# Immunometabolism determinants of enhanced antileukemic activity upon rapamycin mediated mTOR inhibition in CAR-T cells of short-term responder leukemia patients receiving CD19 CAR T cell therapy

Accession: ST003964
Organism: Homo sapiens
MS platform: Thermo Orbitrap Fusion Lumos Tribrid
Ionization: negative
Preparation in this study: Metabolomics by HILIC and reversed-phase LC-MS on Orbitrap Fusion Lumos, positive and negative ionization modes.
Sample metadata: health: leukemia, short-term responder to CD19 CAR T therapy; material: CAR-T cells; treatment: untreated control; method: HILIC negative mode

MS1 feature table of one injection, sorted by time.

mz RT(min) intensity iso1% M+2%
73.0295 10.64 4.8e5 - -
352.2132 10.64 7.3e4 - -
140.7880 10.64 6.7e4 - -
109.0408 10.64 5.1e4 - -
137.0361 10.64 4.5e4 - -
117.0014 10.64 4.3e4 - -
155.0717 10.64 4.2e4 - -
233.0779 10.65 3.6e5 9 -
143.9912 10.65 3.6e5 - -
116.0353 10.65 2.4e5 - -
173.0567 10.65 2.2e5 - -
110.0248 10.65 1.6e5 - -
112.9226 10.65 1.6e5 - -
201.0200 10.65 1.5e5 - -
303.0339 10.65 1.3e5 - -
239.0597 10.65 1.2e5 - -
120.0166 10.65 1.1e5 - -
191.0674 10.65 8.4e4 - -
76.9700 10.65 6.8e4 - -
235.1214 10.65 6.5e4 - -
228.0489 10.65 6.3e4 - -
99.0452 10.65 5.9e4 - -
325.1844 10.65 4.1e4 - -
196.9943 10.66 5.2e5 - -
471.0385 10.66 4.3e5 19 -
323.0445 10.66 4.2e5 - -
280.9974 10.66 2.5e5 - -
102.0276 10.66 2.2e5 - -
222.0302 10.66 2.1e5 - -
146.0457 10.66 2.0e5 - -
117.0193 10.66 1.5e5 - -
98.0248 10.66 9.7e4 - -
129.0195 10.66 8.5e4 - -
198.0384 10.66 8.1e4 - -
141.0322 10.66 5.5e4 - -
636.0498 10.66 4.8e4 - -
129.0387 10.67 1.7e5 - -
637.0548 10.67 1.0e5 32 -
719.0584 10.67 5.2e4 - -
554.0452 10.67 4.9e4 - -
391.0451 10.68 3.8e5 11 -
143.0261 10.68 3.5e5 - -
119.0321 10.68 2.0e5 - -
555.0515 10.68 1.7e5 21 -
76.0483 10.68 9.6e4 - -
639.0645 10.68 7.3e4 33 -
302.0994 10.68 7.3e4 - -
211.0137 10.68 6.2e4 - -
293.0170 10.68 5.4e4 - -
206.0219 10.69 3.3e5 - -
473.0482 10.69 2.2e5 25 -
475.0577 10.69 2.2e5 13 -
453.0760 10.69 2.1e5 15 -
557.0608 10.69 9.4e4 22 -
264.0717 10.69 9.0e4 - -
409.1118 10.69 7.6e4 - -
202.0413 10.69 7.1e4 - -
261.0529 10.69 6.3e4 - -
641.0745 10.69 5.5e4 - -
619.0917 10.69 5.4e4 - -
597.1101 10.69 4.8e4 - -
294.0510 10.70 2.4e5 11 -
460.0668 10.70 1.0e5 - -
458.0575 10.70 8.2e4 - -
159.0663 10.70 7.6e4 - -
114.9205 10.70 5.1e4 - -
542.0702 10.70 4.3e4 - -
416.1028 10.70 4.1e4 - -
102.0277 10.71 5.3e5 7 -
376.0541 10.71 1.5e5 - -
306.0831 10.71 5.2e4 - -
302.0004 10.71 4.7e4 - -
308.0988 10.71 4.2e4 - -
279.0597 10.72 4.9e5 11 -
120.0383 10.72 3.5e5 - -
115.0401 10.72 1.5e5 - -
266.0702 10.72 1.1e5 - -
72.9931 10.72 8.4e4 - -
540.0605 10.72 6.0e4 - -
292.0415 10.73 2.0e5 12 -
374.0446 10.73 2.0e5 - -
196.0227 10.73 8.1e4 - -
185.9939 10.73 5.8e4 - -
141.0108 10.74 4.5e5 - -
85.0044 10.74 3.1e5 - -
456.0478 10.74 1.4e5 19 -
138.0199 10.74 8.8e4 - -
538.0511 10.74 7.7e4 19 -
159.0298 10.74 6.2e4 - -
620.0546 10.74 5.0e4 - -
95.0251 10.74 4.4e4 - -
180.0416 10.74 4.1e4 - -
143.9912 10.75 3.8e5 - -
141.0111 10.75 3.1e5 - -
121.0298 10.75 1.3e5 - -
191.0674 10.75 7.8e4 - -
276.9917 10.75 5.2e4 - -
180.0377 10.75 4.1e4 - -
194.9887 10.76 2.5e5 - -
323.0444 10.76 2.4e5 23 -
321.0738 10.76 1.3e5 - -
537.0171 10.76 9.1e4 - -
128.0048 10.76 7.6e4 - -
120.0166 10.76 6.9e4 - -
76.9700 10.76 5.8e4 - -
235.1214 10.76 4.8e4 - -
313.0785 10.76 4.3e4 - -
551.0327 10.77 5.7e5 14 -
633.0362 10.77 2.7e5 17 -
373.0106 10.77 2.5e5 - -
94.9807 10.77 2.1e5 - -
280.9974 10.77 1.5e5 - -
222.0303 10.77 1.3e5 - -
455.0138 10.77 1.3e5 13 -
715.0397 10.77 1.2e5 16 -
201.0200 10.77 8.3e4 - -
129.9758 10.77 7.3e4 - -
362.9819 10.77 7.1e4 - -
303.0339 10.77 6.3e4 - -
114.9204 10.77 5.2e4 - -
619.0207 10.77 5.0e4 - -
206.1249 10.77 4.7e4 - -
403.0002 10.77 4.1e4 - -
156.9909 10.78 1.8e5 - -
143.9912 10.79 4.8e5 - -
129.0194 10.79 9.6e4 - -
444.9848 10.79 4.3e4 - -
87.0088 10.80 4.2e5 - -
232.9247 10.80 2.0e5 - -
256.9610 10.80 1.3e5 - -
254.9610 10.80 1.2e5 - -
232.9790 10.80 7.7e4 - -
358.9462 10.80 4.9e4 - -
278.9975 10.80 4.7e4 - -
280.9787 10.80 4.6e4 - -
154.9961 10.80 4.5e4 - -
314.9280 10.80 4.5e4 - -
257.0154 10.80 4.3e4 - -
73.0295 10.81 5.1e5 - -
146.9659 10.81 3.8e5 - -
154.9474 10.81 1.1e5 - -
665.0719 10.81 7.3e4 - -
173.9575 10.81 6.9e4 - -
174.9545 10.81 5.1e4 - -
419.0621 10.82 5.5e5 8 -
501.0653 10.82 3.1e5 - -
267.0849 10.82 1.7e5 - -
583.0687 10.82 1.6e5 - -
615.1045 10.82 1.2e5 - -
268.0773 10.82 9.8e4 - -
267.0656 10.82 8.6e4 - -
697.1079 10.82 6.2e4 - -
157.9708 10.82 4.8e4 - -
137.0245 10.82 4.6e4 - -
85.0044 10.83 2.9e5 - -
451.0979 10.83 2.7e5 - -
533.1011 10.83 1.8e5 - -
647.1408 10.83 8.4e4 - -
241.0401 10.83 5.0e4 - -
336.0556 10.83 4.8e4 - -
236.0484 10.83 2.8e5 - -
739.1978 10.83 8.9e4 - -
231.0114 10.83 6.5e4 - -
194.9058 10.83 6.4e4 - -
175.0570 10.83 5.4e4 - -
189.0266 10.83 5.1e4 - -
371.0989 10.83 4.5e4 - -
233.0738 10.84 4.8e5 - -
543.1551 10.84 4.2e5 - -
565.1370 10.84 3.6e5 - -
320.0302 10.84 3.0e5 12 -
368.0913 10.84 2.5e5 - -
346.1095 10.84 1.6e5 - -
287.0455 10.84 1.4e5 - -
324.1274 10.84 1.3e5 - -
133.0602 10.84 7.1e4 - -
761.1802 10.84 6.8e4 - -
505.0845 10.84 4.6e4 - -
206.0219 10.85 4.6e5 - -
203.0475 10.85 3.9e5 7 -
172.0494 10.85 3.1e5 - -
513.1286 10.85 2.5e5 - -
290.0038 10.85 2.2e5 - -
535.1105 10.85 2.1e5 - -
105.0743 10.85 1.3e5 - -
143.0263 10.85 9.7e4 - -
257.0191 10.85 9.5e4 - -
87.0637 10.85 9.4e4 - -
294.1001 10.85 9.4e4 - -
250.9960 10.85 8.5e4 - -
209.0293 10.85 8.1e4 - -
287.0601 10.85 7.7e4 - -
76.0484 10.85 6.7e4 - -
118.0257 10.85 6.6e4 - -
709.1716 10.85 6.5e4 - -
149.0641 10.85 5.8e4 - -
258.0302 10.85 5.2e4 - -
542.1519 10.85 5.2e4 - -
264.0720 10.85 4.6e4 - -
339.0683 10.86 5.1e5 6 -
254.0524 10.86 9.5e4 - -
261.0529 10.86 8.9e4 - -
309.0420 10.86 6.9e4 - -
291.0794 10.86 6.3e4 - -
385.0686 10.86 6.1e4 - -
402.0331 10.86 5.8e4 - -
564.1337 10.86 5.6e4 - -
731.1534 10.86 5.1e4 - -
102.0277 10.87 4.6e5 7 -
85.0044 10.87 2.2e5 - -
421.0714 10.87 1.3e5 - -
503.0744 10.87 6.8e4 - -
201.9967 10.87 4.4e4 - -
114.9361 10.87 4.2e4 - -
141.0117 10.88 2.2e5 - -
172.9579 10.89 5.6e5 - -
433.1334 10.89 3.5e5 - -
222.0554 10.89 3.3e5 - -
72.9931 10.89 2.3e5 - -
146.9660 10.89 2.1e5 - -
196.9942 10.89 2.0e5 - -
232.9249 10.89 2.0e5 - -
96.9763 10.89 1.8e5 - -
158.9391 10.89 1.8e5 - -
116.9286 10.89 1.7e5 - -
469.0294 10.89 1.3e5 - -
264.0659 10.89 1.3e5 - -
515.1365 10.89 1.2e5 - -
98.9720 10.89 1.1e5 - -
154.9474 10.89 1.0e5 - -
156.9975 10.89 9.7e4 - -
208.9346 10.89 9.3e4 - -
268.0774 10.89 6.8e4 - -
174.9541 10.89 6.7e4 - -
173.9574 10.89 6.0e4 - -
210.9313 10.89 5.4e4 - -
348.0848 10.89 5.1e4 - -
411.1515 10.90 3.2e5 - -
295.0501 10.90 2.9e5 - -
87.0088 10.90 2.2e5 - -
565.1041 10.90 1.2e5 - -
297.0470 10.90 1.2e5 - -
273.9785 10.90 7.8e4 - -
134.8652 10.90 7.5e4 - -
483.1006 10.91 3.2e5 - -
381.1252 10.91 2.5e5 16 -
114.9207 10.91 7.9e4 - -
294.1790 10.91 5.0e4 - -
185.0821 10.91 4.4e4 - -
579.1755 10.92 3.4e5 21 -
377.0998 10.92 9.7e4 - -
373.0664 10.92 7.9e4 - -
136.8629 10.92 4.2e4 - -
127.0402 10.92 4.2e4 - -
237.0648 10.93 4.6e5 - -
115.0401 10.93 1.8e5 - -
102.0098 10.93 1.7e5 - -
93.0095 10.93 1.6e5 - -
129.0558 10.93 1.5e5 - -
377.1225 10.93 5.4e4 - -
385.1282 10.93 5.3e4 - -
161.0456 10.94 5.5e5 - -
288.9956 10.94 3.1e5 - -
233.2156 10.94 1.3e5 - -
241.0637 10.94 1.3e5 - -
233.1548 10.94 1.2e5 - -
239.9701 10.94 6.8e4 - -
93.9712 10.94 4.7e4 - -
195.0449 10.95 5.3e5 - -
320.0300 10.95 4.3e5 - -
735.2719 10.95 2.5e5 36 -
237.5933 10.95 1.4e5 - -
99.0088 10.95 1.3e5 - -
290.0034 10.95 1.2e5 - -
127.0765 10.95 9.0e4 - -
103.0038 10.95 8.9e4 - -
207.0805 10.95 7.6e4 - -
178.2949 10.95 7.6e4 - -
81.9530 10.95 6.8e4 - -
375.1263 10.96 4.9e5 - -
191.0198 10.96 4.0e5 - -
239.0810 10.96 2.7e5 - -
466.0718 10.96 2.6e5 37 -
406.0507 10.96 2.5e5 - -
79.9553 10.96 2.2e5 - -
153.0750 10.96 1.8e5 - -
236.5882 10.96 1.7e5 - -
121.0296 10.96 1.7e5 - -
101.0609 10.96 1.3e5 - -
136.0070 10.96 1.3e5 - -
165.0194 10.96 9.8e4 - -
93.9726 10.96 9.6e4 - -
245.9836 10.96 9.4e4 - -
284.2676 10.96 8.7e4 - -
106.9808 10.96 8.4e4 - -
160.9076 10.96 8.0e4 - -
432.9531 10.96 5.9e4 - -
187.0610 10.96 5.7e4 - -
183.9920 10.96 4.9e4 - -
201.0773 10.96 4.5e4 - -
757.2532 10.97 2.3e5 31 -
235.0226 10.97 1.2e5 - -
240.0830 10.97 9.3e4 - -
421.0880 10.97 8.2e4 - -
513.1461 10.97 8.0e4 - -
99.0452 10.97 5.7e4 - -
449.1748 10.98 3.3e5 - -
171.0663 10.98 3.0e5 - -
131.0350 10.98 2.4e5 - -
285.9996 10.98 1.5e5 - -
101.0245 10.98 1.3e5 - -
305.0787 10.98 8.2e4 - -
321.0999 10.98 7.8e4 - -
122.9758 10.99 5.3e5 - -
500.1711 10.99 1.4e5 - -
333.0792 10.99 1.3e5 - -
376.1282 10.99 8.6e4 - -
165.9816 10.99 5.6e4 - -
235.0766 11.00 1.5e5 - -
335.0753 11.00 1.2e5 - -
471.1570 11.00 9.2e4 - -
580.1785 11.00 7.3e4 - -
293.1759 11.01 2.7e5 18 -
123.9021 11.01 1.7e5 - -
413.0531 11.01 1.6e5 - -
98.9719 11.01 1.3e5 - -
489.0341 11.01 1.0e5 - -
139.8971 11.01 1.0e5 - -
287.0519 11.01 9.3e4 - -
295.0501 11.02 4.5e5 11 40
483.1009 11.02 4.2e5 22 -
453.1040 11.02 2.1e5 - -
267.0654 11.02 1.7e5 - -
333.0741 11.02 1.7e5 - -
661.1791 11.02 1.6e5 30 -
743.1824 11.02 7.8e4 - -
131.0714 11.02 7.3e4 - -
259.0730 11.02 6.6e4 - -
111.0200 11.02 6.3e4 - -
114.9363 11.02 4.8e4 - -
510.1672 11.02 4.6e4 - -
287.9759 11.02 4.4e4 - -
122.9758 11.03 5.3e5 - -
96.9763 11.03 3.0e5 - -
94.9807 11.03 2.4e5 - -
565.1043 11.03 1.8e5 25 -
273.9786 11.03 9.5e4 - -
243.0095 11.03 7.4e4 - -
647.1080 11.03 7.1e4 - -
124.0074 11.03 7.0e4 - -
255.0557 11.03 6.4e4 - -
293.0789 11.03 5.9e4 - -
120.0166 11.03 4.7e4 - -
137.0245 11.03 4.6e4 - -
179.0382 11.04 5.1e5 5 -
87.0088 11.05 2.6e5 9 -
221.0307 11.05 2.3e5 - -
123.9021 11.05 1.8e5 - -
332.0899 11.05 1.1e5 - -
194.9887 11.05 1.0e5 - -
114.9363 11.05 4.6e4 - -
124.0016 11.06 1.9e5 - -
93.0095 11.06 1.4e5 - -
264.9917 11.06 5.2e4 - -
141.0201 11.07 2.2e5 - -
209.0043 11.08 8.5e4 - -
143.9913 11.09 2.3e5 - -
469.0293 11.10 2.8e5 14 -
115.0401 11.10 1.6e5 - -
141.0105 11.10 1.6e5 - -
551.0329 11.10 1.2e5 - -
92.9281 11.11 1.6e5 - -
94.9251 11.11 9.1e4 - -
125.9000 11.11 7.7e4 - -
94.9807 11.12 2.1e5 - -
291.0075 11.13 1.7e5 - -
373.0106 11.13 1.4e5 12 -
455.0138 11.13 6.3e4 - -
154.9962 11.13 4.2e4 - -
98.9720 11.14 2.5e5 - -
206.0604 11.14 2.2e5 7 -
141.0233 11.14 1.8e5 - -
288.0636 11.14 4.8e4 - -
124.1219 11.15 1.6e5 - -
117.0194 11.15 1.4e5 - -
116.9286 11.16 2.4e5 - -
522.9523 11.17 6.8e4 - -
114.9206 11.17 4.6e4 - -
116.9286 11.20 2.4e5 - -
440.9492 11.20 1.2e5 - -
157.9707 11.20 7.2e4 - -
197.9632 11.20 7.1e4 - -
440.8949 11.20 4.3e4 - -
156.9123 11.21 3.6e5 - -
123.9021 11.21 1.7e5 - -
200.9862 11.21 8.7e4 - -
94.9807 11.22 2.0e5 - -
117.0194 11.23 1.5e5 - -
116.9725 11.24 4.8e5 - -
92.9281 11.24 3.5e5 - -
